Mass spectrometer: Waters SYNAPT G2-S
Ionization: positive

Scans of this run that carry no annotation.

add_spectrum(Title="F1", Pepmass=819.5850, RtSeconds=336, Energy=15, peaks=[(157.0986, 3), (184.0733, 3), (199.1456, 4), (213.1617, 3), (214.1689, 3), (221.1568, 3), (227.1401, 4), (245.1560, 3), (246.1584, 2), (274.1861, 5), (319.2406, 8), (320.2434, 5), (337.2476, 5), (338.2547, 7), (355.2619, 100), (356.2650, 97), (357.2681, 16), (373.2719, 23), (374.2752, 18), (374.2832, 11), (375.2756, 4), (800.5706, 3)])

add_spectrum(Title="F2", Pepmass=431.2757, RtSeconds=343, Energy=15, peaks=[(134.0966, 1), (157.1039, 1), (158.1068, 1), (169.0981, 1), (169.1029, 1), (174.1856, 1), (175.1475, 1), (184.0715, 1), (186.1408, 1), (243.1736, 1), (280.9123, 1), (312.2947, 1), (320.2545, 1), (325.0782, 1), (338.2623, 1), (393.2072, 2), (403.8438, 1), (404.7215, 2), (413.3029, 1), (416.2617, 1), (428.7328, 1), (431.2757, 100)])

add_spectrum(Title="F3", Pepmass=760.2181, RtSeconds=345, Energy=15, peaks=[(147.0661, 29), (149.0464, 16), (184.0734, 20), (207.0303, 31), (221.0830, 30), (266.9977, 14), (281.0511, 100), (282.0511, 56), (283.0474, 36), (299.0631, 11), (325.9875, 10), (326.9621, 15), (341.0185, 16), (342.0163, 21), (357.0697, 16), (415.0301, 17), (415.0398, 10), (416.0320, 26), (417.0319, 11), (504.1152, 11), (505.1044, 12), (760.2157, 27)])

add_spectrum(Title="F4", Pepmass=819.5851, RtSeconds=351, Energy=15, peaks=[(121.1021, 2), (145.0998, 6), (157.1032, 3), (159.1185, 3), (199.1484, 2), (201.1593, 3), (209.1324, 4), (213.1678, 2), (241.1949, 3), (245.1513, 3), (319.2405, 4), (320.2468, 3), (337.2543, 8), (355.2622, 100), (356.2655, 99), (357.2663, 13), (357.2769, 7), (358.2718, 2), (373.2726, 30), (374.2768, 29), (375.2799, 6), (800.5696, 3)])

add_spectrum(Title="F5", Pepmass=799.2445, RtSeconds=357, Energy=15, peaks=[(145.1025, 12), (158.1074, 12), (159.1211, 11), (184.0715, 11), (191.1629, 23), (215.1831, 16), (313.2119, 11), (316.0865, 17), (353.2270, 11), (355.2626, 100), (356.2574, 22), (356.2659, 54), (356.2787, 12), (373.2691, 32), (454.3797, 18), (491.3975, 15), (493.4193, 12), (496.2831, 16), (511.4203, 12), (516.1464, 12), (623.1166, 12), (724.6081, 16)])

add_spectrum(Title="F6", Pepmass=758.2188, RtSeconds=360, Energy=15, peaks=[(147.0648, 16), (149.0437, 12), (184.0721, 16), (207.0328, 28), (221.0836, 15), (222.0841, 8), (281.0507, 100), (282.0456, 11), (282.0525, 24), (283.0455, 14), (327.9648, 8), (341.0161, 49), (342.0169, 11), (343.0098, 11), (355.0686, 13), (415.0372, 16), (417.0312, 11), (429.0842, 12), (429.0933, 9), (503.1056, 17), (504.1048, 12), (758.2203, 12)])

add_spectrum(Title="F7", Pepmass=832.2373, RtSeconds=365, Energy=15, peaks=[(147.0658, 14), (149.0454, 9), (207.0318, 10), (221.0834, 24), (222.0843, 14), (266.9987, 37), (281.0515, 84), (283.0482, 10), (326.9697, 8), (337.2513, 8), (341.0173, 32), (342.0162, 12), (355.0692, 92), (355.2617, 100), (356.0659, 22), (356.2642, 10), (357.0735, 10), (373.2719, 60), (415.0338, 18), (429.0880, 13), (430.0901, 8), (832.2356, 8)])

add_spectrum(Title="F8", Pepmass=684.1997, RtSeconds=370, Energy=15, peaks=[(147.0627, 9), (147.0671, 13), (207.0305, 20), (221.0799, 16), (221.0869, 24), (267.0002, 32), (267.0068, 8), (281.0494, 15), (324.9851, 22), (341.0170, 100), (342.0175, 45), (343.0108, 13), (343.0168, 13), (355.0638, 16), (355.0704, 16), (356.0719, 18), (357.0639, 10), (400.9806, 15), (429.0822, 21), (429.0921, 22), (430.0766, 9), (430.0949, 19)])

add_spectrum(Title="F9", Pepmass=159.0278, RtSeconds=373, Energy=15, peaks=[(115.0577, 33), (117.0745, 58), (119.0382, 64), (128.0642, 62), (129.0627, 71), (144.0933, 100)])

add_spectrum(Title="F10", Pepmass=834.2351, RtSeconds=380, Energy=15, peaks=[(108.1258, 10), (147.0634, 19), (184.0718, 14), (207.0295, 13), (221.0842, 66), (222.0869, 19), (266.9977, 28), (267.9980, 16), (281.0516, 94), (282.0548, 33), (283.0477, 19), (285.1013, 10), (328.9681, 11), (341.0172, 17), (343.0139, 12), (355.0683, 100), (356.0693, 48), (357.0679, 45), (402.9847, 11), (415.0349, 14), (430.0921, 13), (834.2335, 21)])

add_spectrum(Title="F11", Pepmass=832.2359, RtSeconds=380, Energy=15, peaks=[(147.0655, 16), (149.0451, 8), (207.0333, 10), (221.0847, 43), (222.0847, 11), (266.9972, 34), (268.0000, 5), (281.0506, 67), (282.0502, 19), (283.0503, 4), (319.2189, 6), (326.9668, 11), (341.0135, 21), (342.0183, 5), (355.0685, 100), (356.0727, 42), (357.0654, 17), (400.9826, 9), (415.0352, 13), (429.0869, 9), (503.1128, 5), (577.1204, 4)])

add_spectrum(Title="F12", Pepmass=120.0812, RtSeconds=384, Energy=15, peaks=[(101.0389, 10), (103.0548, 100), (103.1353, 16), (118.0660, 6), (120.0813, 96)])

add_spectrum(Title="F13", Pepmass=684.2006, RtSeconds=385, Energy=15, peaks=[(147.0667, 17), (207.0320, 69), (221.0807, 27), (221.0868, 33), (266.9986, 44), (267.9987, 12), (281.0534, 25), (282.0531, 13), (324.9862, 26), (341.0175, 100), (342.0217, 22), (343.0134, 34), (355.0688, 40), (355.0771, 12), (357.0689, 20), (400.9769, 10), (400.9883, 10), (429.0883, 45), (430.0828, 14), (430.0934, 25), (431.0759, 11), (684.1955, 18)])

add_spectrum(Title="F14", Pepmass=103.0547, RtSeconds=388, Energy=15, peaks=[(102.0471, 42), (103.0543, 100)])

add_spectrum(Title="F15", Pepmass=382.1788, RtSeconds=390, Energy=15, peaks=[(125.0173, 6), (126.0251, 31), (127.0279, 2), (127.0330, 7), (157.0668, 3), (170.0740, 4), (185.0982, 100), (186.1010, 13), (187.0933, 6), (338.1889, 3)])

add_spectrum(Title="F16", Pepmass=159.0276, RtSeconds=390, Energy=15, peaks=[(103.0407, 39), (114.0930, 43), (119.0338, 45), (119.0869, 53), (119.0999, 100), (122.0968, 26), (134.0611, 43)])

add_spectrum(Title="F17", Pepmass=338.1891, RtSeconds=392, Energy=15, peaks=[(125.0185, 7), (126.0253, 23), (127.0334, 5), (135.0771, 3), (157.0669, 3), (170.0749, 3), (185.0985, 100), (186.1011, 8), (188.0902, 3)])

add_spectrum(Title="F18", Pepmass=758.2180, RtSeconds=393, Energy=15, peaks=[(147.0641, 24), (149.0460, 10), (184.0734, 13), (207.0335, 25), (221.0811, 10), (221.0874, 19), (225.0406, 8), (266.9968, 11), (281.0508, 100), (282.0503, 33), (283.0442, 17), (326.9622, 13), (341.0169, 50), (342.0143, 8), (355.0673, 27), (415.0341, 15), (416.0383, 10), (429.0834, 11), (430.0891, 14), (503.1031, 11), (758.2078, 9), (758.2286, 12)])

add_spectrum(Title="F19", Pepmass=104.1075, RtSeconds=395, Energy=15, peaks=[(100.3927, 12), (102.5980, 7), (104.1073, 100)])

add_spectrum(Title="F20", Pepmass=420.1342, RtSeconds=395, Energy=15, peaks=[(143.0835, 52), (179.9789, 50), (183.1179, 41), (185.1285, 42), (209.9580, 51), (209.9634, 40), (221.0575, 37), (223.0577, 44), (224.0595, 56), (267.0439, 42), (275.1836, 42), (302.9604, 41), (316.2013, 47), (317.0762, 50), (318.2093, 36), (326.9607, 73), (333.0712, 100), (334.0677, 97), (350.2334, 53), (350.3853, 55), (374.8342, 73), (386.9647, 37)])

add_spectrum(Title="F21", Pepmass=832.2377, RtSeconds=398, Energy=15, peaks=[(147.0648, 13), (207.0267, 7), (207.0327, 19), (221.0851, 42), (266.9979, 48), (281.0510, 73), (282.0546, 14), (283.0465, 7), (299.0605, 9), (341.0144, 20), (342.0178, 10), (355.0703, 100), (356.0710, 35), (357.0665, 15), (359.0251, 7), (401.9845, 10), (415.0309, 8), (415.0395, 10), (429.0932, 7), (503.1128, 9), (832.2275, 12), (832.2444, 21)])

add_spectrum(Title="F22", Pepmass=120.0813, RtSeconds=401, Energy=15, peaks=[(103.0556, 100), (103.1051, 15), (104.0581, 15), (120.0829, 63)])

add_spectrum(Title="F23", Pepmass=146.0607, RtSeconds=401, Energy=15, peaks=[(110.0585, 64), (117.0583, 100), (117.0766, 34), (118.0664, 68), (129.0533, 27), (146.0621, 57)])

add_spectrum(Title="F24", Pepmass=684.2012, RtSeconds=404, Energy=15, peaks=[(147.0651, 18), (207.0338, 30), (221.0851, 44), (222.0860, 9), (266.9990, 24), (268.9965, 8), (281.0489, 22), (324.9862, 8), (341.0157, 100), (342.0172, 29), (343.0101, 10), (343.0189, 13), (344.0142, 6), (355.0693, 27), (356.0674, 17), (357.0744, 6), (400.9836, 15), (429.0845, 25), (429.0940, 25), (430.0906, 11), (431.0806, 10), (684.1989, 11)])

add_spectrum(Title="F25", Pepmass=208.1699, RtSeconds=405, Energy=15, peaks=[(117.0627, 14), (132.0435, 5), (139.0886, 7), (146.0643, 10), (148.0773, 17), (162.0919, 20), (163.0988, 17), (164.1020, 5), (165.0722, 9), (165.1125, 7), (167.0834, 11), (176.1037, 6), (176.1111, 22), (177.1181, 10), (178.1226, 18), (192.1385, 100), (193.0987, 7), (193.1475, 26), (194.1470, 11), (194.1538, 5), (208.1662, 24), (208.1718, 48)])

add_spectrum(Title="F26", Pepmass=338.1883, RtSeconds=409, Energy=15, peaks=[(122.0290, 3), (124.0402, 3), (125.0172, 15), (126.0254, 45), (127.0268, 9), (153.0196, 5), (155.0829, 4), (157.0676, 3), (157.0933, 2), (170.0464, 2), (170.0746, 10), (171.0920, 3), (185.0981, 100), (186.1005, 15), (187.0948, 11), (220.1017, 4), (251.1773, 3), (252.1852, 3), (298.3109, 2), (308.2625, 5), (324.9854, 3), (326.9615, 2)])

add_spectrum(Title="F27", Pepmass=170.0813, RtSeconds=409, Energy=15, peaks=[(106.0656, 82), (115.0536, 72), (124.0735, 100), (128.0440, 92), (152.0649, 54), (156.0914, 76), (156.0965, 54), (157.0630, 52)])

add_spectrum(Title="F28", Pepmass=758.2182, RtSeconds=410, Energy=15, peaks=[(124.9995, 8), (147.0649, 13), (149.0451, 17), (184.0735, 66), (207.0316, 15), (221.0842, 31), (266.9971, 14), (281.0496, 100), (282.0481, 35), (283.0453, 7), (283.0519, 10), (326.9624, 18), (341.0148, 51), (342.0158, 24), (355.0676, 15), (355.0771, 8), (400.9809, 13), (415.0352, 15), (429.0852, 22), (503.1045, 11), (505.1042, 8), (758.2197, 13)])

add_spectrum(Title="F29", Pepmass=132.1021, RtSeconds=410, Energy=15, peaks=[(101.1623, 93), (129.0684, 100)])

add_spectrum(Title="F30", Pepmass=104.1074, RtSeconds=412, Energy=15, peaks=[(100.8834, 5), (101.0961, 5), (104.1076, 100)])

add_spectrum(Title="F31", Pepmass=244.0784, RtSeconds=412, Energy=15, peaks=[(104.1083, 22), (155.0580, 15), (160.1143, 15), (172.0695, 9), (179.0920, 9), (180.9483, 12), (186.0908, 14), (190.9976, 9), (191.0508, 11), (198.1359, 14), (215.0849, 8), (224.0546, 10), (226.0667, 22), (226.0763, 14), (228.1756, 10), (244.0779, 100)])

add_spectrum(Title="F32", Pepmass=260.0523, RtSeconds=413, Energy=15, peaks=[(104.1082, 21), (107.0726, 24), (113.0353, 43), (127.0553, 25), (131.0840, 36), (163.1067, 39), (172.0774, 100), (175.0893, 27), (176.1105, 44), (176.1171, 26), (189.1177, 84), (195.9592, 54), (197.0826, 42), (201.9872, 30), (206.0837, 55), (215.0849, 30), (216.0868, 46), (217.0653, 37), (219.1550, 22), (223.8456, 24), (245.0840, 79)])

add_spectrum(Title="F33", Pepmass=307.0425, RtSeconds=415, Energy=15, peaks=[(124.9225, 100), (140.0340, 74), (140.9569, 42), (152.1053, 48), (154.9330, 37), (170.0622, 56), (214.9785, 48), (215.9688, 37), (218.1879, 42), (221.0278, 41), (225.2370, 37), (229.9369, 38), (235.1430, 43), (249.1274, 57), (264.8086, 41), (272.1620, 46), (273.1689, 59), (275.7736, 53), (280.7682, 48), (286.7624, 41), (287.7217, 57), (302.2363, 44)])

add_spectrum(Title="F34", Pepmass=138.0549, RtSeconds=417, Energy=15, peaks=[(105.9682, 100), (110.0338, 33), (111.0921, 67), (114.8809, 45), (119.1294, 48)])

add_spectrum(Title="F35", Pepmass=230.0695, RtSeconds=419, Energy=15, peaks=[(144.0776, 59), (146.0991, 59), (148.0871, 54), (175.1907, 100), (184.9593, 76), (187.1199, 83), (199.0376, 61), (228.0822, 51)])

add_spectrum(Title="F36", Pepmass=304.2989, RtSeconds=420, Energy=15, peaks=[(100.9908, 11), (107.9599, 11), (109.0716, 14), (114.1255, 17), (121.0894, 13), (141.0302, 12), (148.1217, 13), (149.8196, 14), (158.1159, 15), (158.9803, 12), (179.7987, 14), (204.9079, 14), (207.1171, 14), (212.2352, 93), (213.2423, 14), (230.9395, 16), (233.2835, 11), (237.8743, 11), (259.0191, 14), (275.1845, 10), (277.7595, 12), (304.2979, 100)])

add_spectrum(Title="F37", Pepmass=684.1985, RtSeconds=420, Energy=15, peaks=[(147.0627, 15), (147.0697, 32), (207.0312, 40), (207.0379, 16), (221.0836, 28), (266.9941, 14), (281.0483, 56), (281.0537, 30), (326.9780, 13), (330.0304, 13), (341.0158, 79), (341.0259, 17), (342.0143, 23), (343.0128, 28), (355.0696, 23), (356.0752, 29), (400.9804, 15), (429.0869, 100), (430.0924, 33), (483.2500, 13), (652.6301, 15), (684.1957, 24)])

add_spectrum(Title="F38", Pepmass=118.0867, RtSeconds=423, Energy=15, peaks=[(104.1096, 35), (109.0567, 32), (111.1048, 28), (113.8963, 33), (118.0879, 100)])

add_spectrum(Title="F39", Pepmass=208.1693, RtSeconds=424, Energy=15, peaks=[(113.1098, 11), (123.1010, 8), (125.0204, 14), (149.0781, 10), (149.0838, 14), (155.1507, 7), (156.0859, 14), (162.0956, 17), (165.0688, 9), (176.1082, 43), (177.1153, 35), (178.0773, 10), (178.1237, 55), (178.2203, 7), (179.0857, 10), (179.1293, 10), (192.1391, 100), (193.1462, 75), (195.0836, 9), (196.1023, 10), (198.2466, 8), (208.1677, 90)])

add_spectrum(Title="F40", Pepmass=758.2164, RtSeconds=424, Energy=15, peaks=[(147.0671, 55), (184.0738, 14), (207.0354, 10), (221.0804, 11), (221.0856, 35), (222.0875, 7), (267.9962, 8), (281.0500, 100), (282.0506, 32), (283.0511, 15), (326.9628, 8), (326.9701, 7), (341.0137, 35), (341.0248, 13), (342.0202, 20), (355.0688, 29), (415.0338, 14), (429.0846, 14), (489.0544, 8), (503.1049, 10), (504.1144, 13), (758.2231, 18)])

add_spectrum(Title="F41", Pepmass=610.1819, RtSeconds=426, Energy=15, peaks=[(104.0526, 13), (147.0672, 22), (149.0439, 51), (156.0422, 17), (221.0839, 58), (227.2716, 14), (266.9940, 50), (267.0011, 42), (267.9962, 29), (281.0526, 33), (283.0478, 12), (283.2647, 13), (285.0086, 15), (287.0117, 14), (326.9669, 19), (355.0720, 100), (356.0623, 25), (356.0798, 36), (357.0657, 29), (401.9847, 13), (402.9816, 14), (416.0329, 12)])

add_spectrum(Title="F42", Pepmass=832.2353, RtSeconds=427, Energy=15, peaks=[(147.0657, 17), (175.1859, 10), (207.0364, 17), (221.0829, 39), (225.0450, 12), (249.9234, 11), (266.9938, 22), (267.0008, 35), (281.0504, 100), (282.0410, 11), (282.0506, 18), (285.1110, 14), (299.0630, 28), (326.9656, 16), (341.0225, 30), (355.0677, 88), (355.0757, 34), (356.0638, 10), (356.0799, 16), (415.0342, 32), (763.2383, 14), (832.2315, 10)])

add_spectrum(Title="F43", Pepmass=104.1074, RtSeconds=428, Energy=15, peaks=[(101.3148, 2), (101.8891, 2), (102.5247, 2), (104.1075, 100)])

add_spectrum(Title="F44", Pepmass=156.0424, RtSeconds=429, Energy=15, peaks=[(100.4365, 75), (105.7003, 93), (107.6314, 48), (120.8887, 59), (129.0676, 100), (141.0709, 91), (141.3362, 61)])

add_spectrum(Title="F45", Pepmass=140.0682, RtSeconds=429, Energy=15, peaks=[(102.0575, 82), (102.9685, 100), (108.8087, 82), (115.0544, 70), (138.4783, 48)])

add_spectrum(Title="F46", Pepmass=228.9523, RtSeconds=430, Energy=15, peaks=[(128.0634, 100), (134.1382, 55), (174.1307, 69), (185.1016, 83), (193.0165, 97), (221.1898, 76)])

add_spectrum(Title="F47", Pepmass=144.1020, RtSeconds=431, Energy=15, peaks=[(104.1090, 4), (112.0409, 5), (115.9114, 7), (117.0158, 3), (120.1282, 2), (125.0674, 2), (129.0226, 5), (130.1292, 3), (132.1547, 4), (135.0852, 7), (140.0517, 7), (144.1018, 100)])

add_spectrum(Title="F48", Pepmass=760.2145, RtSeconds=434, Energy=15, peaks=[(147.0682, 54), (184.0711, 27), (184.0775, 12), (207.0319, 25), (222.0885, 15), (225.0754, 19), (228.9538, 14), (267.0012, 17), (281.0504, 100), (282.0497, 23), (282.0586, 28), (283.0429, 17), (284.0537, 22), (326.9683, 30), (341.0179, 53), (342.0167, 39), (343.0106, 33), (355.0697, 14), (415.0321, 17), (503.1116, 21), (505.1050, 15), (588.2194, 15)])

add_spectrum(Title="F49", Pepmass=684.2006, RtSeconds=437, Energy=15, peaks=[(147.0658, 25), (207.0305, 23), (207.0379, 12), (221.0843, 27), (225.0458, 9), (267.0019, 39), (281.0509, 30), (282.0538, 8), (283.0482, 9), (324.9818, 9), (341.0179, 100), (342.0255, 12), (343.0175, 29), (355.0551, 10), (355.0706, 18), (357.0642, 10), (429.0774, 18), (429.0887, 38), (430.0868, 38), (431.0852, 10), (475.0015, 8), (684.1978, 21)])

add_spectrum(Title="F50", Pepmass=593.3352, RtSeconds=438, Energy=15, peaks=[(120.0826, 4), (212.1334, 8), (217.0914, 4), (271.1414, 5), (285.1606, 10), (285.9614, 4), (298.8556, 7), (311.2113, 6), (337.2018, 5), (343.1671, 49), (344.1710, 100), (345.1730, 30), (345.1837, 7), (359.8576, 7), (382.9397, 4), (400.9850, 4), (409.1971, 7), (434.5110, 5), (468.2562, 11), (469.2460, 5), (471.2642, 6), (593.3334, 29)])

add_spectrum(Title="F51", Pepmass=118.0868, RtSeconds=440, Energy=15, peaks=[(102.0555, 1), (102.8884, 1), (108.9921, 2), (111.9830, 2), (118.0869, 100)])

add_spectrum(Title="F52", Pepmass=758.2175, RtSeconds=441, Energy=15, peaks=[(147.0660, 25), (149.0465, 7), (207.0324, 26), (221.0864, 33), (266.9967, 8), (267.0035, 8), (281.0501, 100), (282.0508, 20), (283.0485, 14), (299.0641, 6), (326.9658, 17), (327.9593, 7), (341.0156, 58), (342.0192, 17), (343.0124, 5), (355.0625, 5), (355.0731, 14), (415.0376, 16), (429.0878, 20), (473.1325, 6), (503.1003, 14), (505.1004, 6)])

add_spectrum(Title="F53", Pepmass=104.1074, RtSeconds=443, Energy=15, peaks=[(103.3115, 20), (104.1065, 100), (104.2359, 21)])

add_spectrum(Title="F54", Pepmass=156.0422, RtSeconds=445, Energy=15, peaks=[(125.8347, 100), (127.0422, 45)])

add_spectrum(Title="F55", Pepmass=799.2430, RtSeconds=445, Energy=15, peaks=[(120.0807, 47), (184.0743, 55), (185.0749, 53), (221.0184, 34), (228.9512, 100), (235.1703, 57), (385.8217, 64), (389.1949, 45), (416.2781, 36), (450.7035, 51), (497.1790, 49), (518.9493, 66), (523.3524, 36), (546.9355, 64), (596.3380, 38), (609.4659, 70), (612.8492, 42), (613.1761, 51), (629.5175, 49), (682.1667, 40), (706.2589, 36), (783.8466, 60)])

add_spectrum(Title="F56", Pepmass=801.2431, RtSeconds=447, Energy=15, peaks=[(160.9012, 36), (184.0740, 100), (225.9671, 41), (336.2916, 27), (339.2116, 32), (409.1656, 41), (423.2701, 45), (545.4443, 39), (563.8794, 42), (576.2208, 26), (579.3100, 39), (587.1302, 34), (599.5393, 24), (619.3115, 24), (621.1974, 28), (663.6907, 27), (688.8146, 38), (721.4605, 28), (737.9059, 26), (774.6523, 39), (782.5514, 42), (785.6684, 34)])

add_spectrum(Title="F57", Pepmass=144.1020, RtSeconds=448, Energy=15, peaks=[(102.0544, 4), (111.1198, 6), (116.0567, 6), (129.0701, 7), (134.0420, 4), (144.1026, 100)])

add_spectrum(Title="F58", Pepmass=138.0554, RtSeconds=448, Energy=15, peaks=[(119.3044, 15), (120.0396, 8), (138.0563, 100)])

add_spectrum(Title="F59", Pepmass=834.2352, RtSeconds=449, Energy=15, peaks=[(147.0675, 39), (148.0670, 24), (149.0449, 20), (208.0316, 24), (221.0855, 75), (222.0822, 22), (222.0880, 19), (223.0780, 27), (267.0003, 36), (268.0038, 18), (281.0485, 62), (282.0510, 100), (283.0450, 37), (283.0563, 19), (328.9612, 18), (341.0146, 49), (342.0135, 23), (355.0725, 77), (356.0629, 66), (446.3481, 24), (575.6732, 17), (834.2325, 21)])

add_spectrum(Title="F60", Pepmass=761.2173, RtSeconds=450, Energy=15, peaks=[(126.9149, 54), (147.0621, 25), (184.0714, 23), (207.0338, 30), (221.0856, 19), (222.0821, 25), (281.0486, 100), (281.0582, 23), (282.0475, 42), (282.0553, 45), (283.0470, 36), (327.1021, 18), (328.9645, 28), (341.0188, 17), (343.0100, 44), (344.0182, 23), (357.0678, 26), (417.0294, 28), (505.0956, 20), (506.1071, 25), (678.1183, 27), (761.2074, 20)])

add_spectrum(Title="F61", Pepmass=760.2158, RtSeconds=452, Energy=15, peaks=[(147.0644, 100), (207.0320, 32), (221.0843, 65), (268.0010, 16), (275.0170, 14), (281.0533, 95), (282.0485, 55), (282.0582, 15), (283.0509, 50), (299.0615, 15), (326.9627, 18), (341.0099, 25), (341.0199, 37), (342.0121, 24), (343.0150, 23), (355.0734, 18), (356.0678, 22), (380.9628, 15), (415.0353, 20), (416.0391, 24), (429.0855, 26), (504.0935, 18)])

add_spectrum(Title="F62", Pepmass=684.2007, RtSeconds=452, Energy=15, peaks=[(147.0676, 28), (149.0451, 19), (207.0321, 52), (208.0324, 21), (221.0865, 59), (222.0846, 23), (266.9975, 74), (281.0510, 42), (324.9839, 22), (325.9859, 15), (341.0133, 100), (341.0214, 83), (342.0150, 51), (342.0229, 31), (343.0157, 57), (359.0279, 17), (400.9873, 18), (429.0835, 30), (429.0933, 61), (430.0902, 40), (431.0865, 17), (684.2006, 19)])

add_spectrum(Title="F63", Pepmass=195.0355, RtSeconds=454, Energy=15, peaks=[(107.0476, 20), (116.9686, 100), (123.0948, 14), (135.0437, 25), (136.0751, 12), (138.0926, 12), (138.1117, 9), (165.0720, 32), (179.0829, 17)])
